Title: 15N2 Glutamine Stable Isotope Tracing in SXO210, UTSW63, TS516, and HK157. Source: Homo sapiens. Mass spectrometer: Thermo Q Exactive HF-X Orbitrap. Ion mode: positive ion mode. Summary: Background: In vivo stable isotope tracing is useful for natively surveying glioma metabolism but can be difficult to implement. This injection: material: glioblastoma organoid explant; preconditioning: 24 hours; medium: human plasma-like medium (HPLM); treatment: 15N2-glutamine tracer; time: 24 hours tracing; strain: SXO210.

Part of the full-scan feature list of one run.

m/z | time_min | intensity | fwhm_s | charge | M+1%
225.284 | 5.12 | 2.6e5 | 17 | - | -
126.127 | 5.12 | 1.5e5 | 15 | - | -
338.883 | 5.12 | 9.9e4 | 21 | - | -
212.152 | 5.12 | 5.5e4 | 22 | - | -
174.185 | 5.12 | 5.3e4 | 10 | - | -
262.110 | 5.13 | 1.3e5 | 17 | - | -
70.065 | 5.13 | 6.6e4 | 15 | - | -
352.304 | 5.13 | 5.9e4 | 23 | - | -
158.117 | 5.13 | 5.7e4 | 12 | - | -
228.122 | 5.13 | 5.3e4 | 10 | - | -
130.551 | 5.15 | 1.3e5 | 12 | - | -
414.320 | 5.15 | 1.2e5 | 12 | - | -
129.768 | 5.15 | 1.2e5 | 10 | - | -
102.034 | 5.15 | 6.8e4 | 20 | - | -
320.872 | 5.15 | 6.3e4 | 13 | - | -
77.832 | 5.15 | 5.9e4 | 20 | - | -
130.568 | 5.15 | 5.8e4 | 14 | - | -
196.983 | 5.15 | 5.6e4 | 9 | - | -
145.985 | 5.15 | 5.4e4 | 31 | - | -
246.996 | 5.15 | 4.4e4 | 29 | - | -
175.001 | 5.17 | 3.8e5 | 10 | - | -
80.049 | 5.17 | 2.6e5 | 17 | - | -
97.039 | 5.17 | 1.9e5 | 10 | - | -
373.097 | 5.17 | 6.9e4 | 57 | - | -
229.117 | 5.17 | 6.5e4 | 23 | - | -
558.419 | 5.17 | 6.0e4 | 23 | - | -
129.751 | 5.17 | 5.2e4 | 12 | - | -
104.107 | 5.19 | 3.5e5 | 5 | - | -
113.071 | 5.19 | 2.2e5 | 22 | - | -
218.138 | 5.19 | 1.5e5 | 10 | - | -
96.063 | 5.19 | 1.4e5 | 53 | - | -
264.195 | 5.19 | 1.2e5 | 10 | - | -
136.086 | 5.19 | 8.2e4 | 20 | - | -
77.878 | 5.19 | 6.7e4 | 17 | - | -
283.174 | 5.19 | 5.6e4 | 27 | - | -
231.083 | 5.21 | 4.6e5 | 9 | - | -
131.155 | 5.21 | 2.2e5 | 7 | - | -
151.115 | 5.21 | 1.9e5 | 44 | - | -
606.346 | 5.21 | 8.8e4 | 10 | - | -
213.094 | 5.21 | 7.4e4 | 21 | - | -
282.132 | 5.21 | 6.9e4 | 10 | - | -
98.060 | 5.21 | 6.8e4 | 28 | - | -
139.017 | 5.21 | 6.0e4 | 36 | - | -
209.101 | 5.23 | 2.9e5 | 9 | - | -
124.039 | 5.23 | 1.1e5 | 15 | - | -
185.092 | 5.23 | 1.0e5 | 17 | - | -
101.059 | 5.23 | 9.0e4 | 20 | - | -
226.128 | 5.23 | 8.4e4 | 10 | - | -
127.050 | 5.23 | 7.9e4 | 22 | - | -
251.053 | 5.23 | 5.7e4 | 10 | - | -
433.329 | 5.23 | 5.6e4 | 20 | - | -
142.050 | 5.23 | 5.6e4 | 13 | - | -
364.195 | 5.25 | 1.2e5 | 8 | - | -
115.094 | 5.25 | 6.2e4 | 17 | - | -
126.074 | 5.25 | 5.3e4 | 24 | - | -
304.898 | 5.25 | 5.2e4 | 12 | - | -
200.128 | 5.25 | 4.5e4 | 23 | - | -
518.899 | 5.25 | 4.3e4 | 7 | - | -
369.150 | 5.27 | 1.7e5 | 8 | - | -
300.469 | 5.27 | 6.1e4 | 10 | - | -
202.107 | 5.27 | 3.5e4 | 14 | - | -
225.282 | 5.29 | 1.1e5 | 5 | - | -
72.081 | 5.29 | 4.3e4 | 9 | - | -
239.138 | 5.29 | 3.5e4 | 6 | - | -
167.081 | 5.31 | 7.4e4 | 10 | - | -
385.124 | 5.31 | 7.1e4 | 7 | - | -
154.044 | 5.31 | 6.9e4 | 20 | - | -
89.107 | 5.31 | 6.7e4 | 35 | - | -
200.164 | 5.31 | 4.6e4 | 29 | - | -
210.110 | 5.31 | 3.5e4 | 6 | - | -
244.190 | 5.33 | 2.0e5 | 22 | - | -
155.154 | 5.33 | 2.0e5 | 27 | - | -
169.133 | 5.33 | 7.2e4 | 19 | - | -
175.090 | 5.33 | 6.8e4 | 31 | - | -
257.148 | 5.33 | 6.7e4 | 15 | - | -
157.097 | 5.33 | 5.9e4 | 26 | - | -
150.108 | 5.33 | 5.6e4 | 10 | - | -
320.872 | 5.33 | 4.4e4 | 14 | - | -
203.183 | 5.33 | 4.3e4 | 28 | - | -
176.091 | 5.33 | 3.4e4 | 28 | - | -
250.179 | 5.35 | 2.4e5 | 10 | 1 | 22
370.294 | 5.35 | 6.6e4 | 33 | - | -
212.151 | 5.35 | 5.3e4 | 12 | - | -
421.199 | 5.35 | 3.0e4 | 8 | - | -
164.091 | 5.37 | 5.6e5 | 17 | - | -
222.148 | 5.37 | 1.3e5 | 12 | - | -
188.092 | 5.37 | 6.0e4 | 10 | - | -
207.159 | 5.37 | 4.1e4 | 15 | - | -
158.081 | 5.37 | 4.0e4 | 10 | - | -
570.455 | 5.37 | 3.4e4 | 10 | - | -
512.413 | 5.37 | 3.3e4 | 13 | - | -
526.430 | 5.37 | 3.0e4 | 9 | - | -
300.778 | 5.39 | 8.1e4 | 24 | - | -
192.138 | 5.39 | 6.5e4 | 63 | - | -
159.076 | 5.39 | 5.0e4 | 21 | - | -
153.065 | 5.39 | 4.8e4 | 12 | - | -
228.006 | 5.39 | 4.6e4 | 17 | - | -
698.253 | 5.39 | 3.4e4 | 13 | - | -
96.081 | 5.39 | 3.4e4 | 14 | - | -
178.122 | 5.40 | 6.5e5 | 17 | - | -
128.070 | 5.40 | 1.7e5 | 24 | - | -
156.102 | 5.40 | 5.2e4 | 21 | - | -
188.164 | 5.40 | 4.7e4 | 28 | - | -
397.304 | 5.40 | 4.6e4 | 20 | - | -
95.077 | 5.40 | 4.0e4 | 23 | - | -
404.175 | 5.40 | 3.7e4 | 7 | - | -
225.195 | 5.40 | 3.4e4 | 9 | - | -
182.190 | 5.42 | 9.6e4 | 24 | - | -
206.128 | 5.42 | 8.3e4 | 8 | - | -
120.099 | 5.42 | 7.4e4 | 9 | - | -
88.050 | 5.42 | 6.5e4 | 10 | - | -
162.112 | 5.42 | 6.5e4 | 17 | - | -
128.107 | 5.42 | 6.0e4 | 9 | - | -
470.367 | 5.42 | 5.8e4 | 12 | - | -
109.101 | 5.42 | 5.6e4 | 27 | - | -
174.112 | 5.42 | 4.8e4 | 14 | - | -
252.143 | 5.42 | 4.8e4 | 13 | - | -
391.283 | 5.42 | 4.2e4 | 19 | - | -
229.199 | 5.42 | 3.0e4 | 12 | - | -
236.164 | 5.44 | 1.1e5 | 9 | - | -
120.078 | 5.44 | 7.5e4 | 8 | - | -
231.133 | 5.44 | 6.7e4 | 6 | - | -
246.133 | 5.44 | 5.1e4 | 27 | - | -
140.070 | 5.44 | 4.5e4 | 5 | - | -
347.334 | 5.44 | 3.5e4 | 7 | - | -
146.081 | 5.46 | 3.2e5 | 12 | - | -
170.128 | 5.46 | 2.2e5 | 15 | - | -
144.101 | 5.46 | 1.3e5 | 8 | - | -
212.101 | 5.46 | 1.1e5 | 21 | - | -
246.205 | 5.46 | 1.0e5 | 14 | - | -
123.055 | 5.46 | 9.9e4 | 80 | - | -
199.658 | 5.46 | 9.7e4 | 8 | - | -
157.170 | 5.46 | 7.5e4 | 15 | - | -
114.055 | 5.46 | 7.4e4 | 21 | - | -
150.109 | 5.46 | 7.0e4 | 9 | - | -
152.070 | 5.46 | 6.0e4 | 17 | - | -
145.097 | 5.46 | 5.3e4 | 15 | - | -
139.987 | 5.46 | 4.4e4 | 7 | - | -
302.195 | 5.46 | 3.5e4 | 12 | - | -
105.070 | 5.46 | 3.0e4 | 12 | - | -
233.914 | 5.48 | 2.4e5 | 41 | - | -
164.108 | 5.48 | 8.3e4 | 8 | - | -
131.081 | 5.48 | 8.2e4 | 26 | - | -
83.047 | 5.48 | 3.3e4 | 16 | - | -
252.170 | 5.48 | 3.1e4 | 8 | - | -
209.041 | 5.50 | 9.9e4 | 31 | - | -
194.119 | 5.50 | 6.0e4 | 10 | - | -
86.071 | 5.50 | 5.1e4 | 26 | - | -
168.068 | 5.50 | 5.1e4 | 23 | - | -
130.050 | 5.50 | 3.6e4 | 16 | - | -
134.071 | 5.50 | 3.6e4 | 19 | - | -
97.991 | 5.50 | 3.5e4 | 8 | - | -
127.123 | 5.50 | 3.5e4 | 10 | - | -
112.075 | 5.52 | 9.3e4 | 6 | - | -
128.082 | 5.52 | 5.4e4 | 23 | - | -
150.116 | 5.52 | 4.7e4 | 17 | - | -
112.050 | 5.54 | 7.2e5 | 8 | - | -
129.065 | 5.54 | 5.8e5 | 7 | - | -
199.156 | 5.54 | 3.3e5 | 20 | - | -
300.276 | 5.54 | 1.7e5 | 24 | - | -
210.133 | 5.54 | 1.1e5 | 16 | - | -
76.076 | 5.54 | 1.1e5 | 14 | - | -
150.077 | 5.54 | 1.0e5 | 5 | - | -
526.430 | 5.54 | 6.6e4 | 6 | - | -
140.118 | 5.54 | 6.3e4 | 31 | - | -
150.127 | 5.54 | 4.9e4 | 9 | - | -
558.419 | 5.54 | 4.6e4 | 14 | - | -
388.253 | 5.54 | 3.7e4 | 15 | - | -
422.183 | 5.54 | 3.4e4 | 22 | - | -
150.078 | 5.54 | 3.3e4 | 10 | - | -
130.032 | 5.54 | 3.1e4 | 13 | - | -
262.200 | 5.56 | 2.1e5 | 17 | - | -
237.910 | 5.56 | 6.8e4 | 9 | - | -
158.081 | 5.56 | 5.6e4 | 13 | - | -
180.138 | 5.56 | 5.0e4 | 13 | - | -
194.997 | 5.56 | 4.0e4 | 9 | - | -
163.075 | 5.56 | 3.9e4 | 6 | - | -
304.211 | 5.56 | 2.9e4 | 9 | - | -
216.206 | 5.58 | 1.1e5 | 16 | - | -
117.066 | 5.58 | 6.5e4 | 31 | - | -
81.070 | 5.58 | 5.0e4 | 8 | - | -
149.070 | 5.58 | 4.7e4 | 22 | - | -
212.099 | 5.60 | 1.2e5 | 8 | - | -
336.192 | 5.60 | 5.0e4 | 15 | - | -
210.997 | 5.60 | 3.0e4 | 7 | - | -
144.927 | 5.62 | 5.8e5 | 29 | - | -
120.081 | 5.62 | 3.7e5 | 7 | - | -
106.086 | 5.62 | 3.3e5 | 27 | - | -
142.159 | 5.62 | 8.8e4 | 13 | - | -
266.174 | 5.62 | 7.8e4 | 14 | - | -
235.080 | 5.62 | 6.6e4 | 12 | - | -
110.071 | 5.62 | 6.3e4 | 30 | - | -
128.143 | 5.62 | 5.6e4 | 9 | - | -
85.076 | 5.62 | 5.2e4 | 28 | - | -
338.160 | 5.62 | 3.9e4 | 15 | - | -
400.243 | 5.62 | 3.8e4 | 19 | - | -
214.126 | 5.62 | 3.2e4 | 7 | - | -
166.086 | 5.64 | 7.0e5 | 9 | 1 | 9
87.044 | 5.64 | 2.1e5 | 14 | - | -
163.053 | 5.64 | 1.4e5 | 10 | - | -
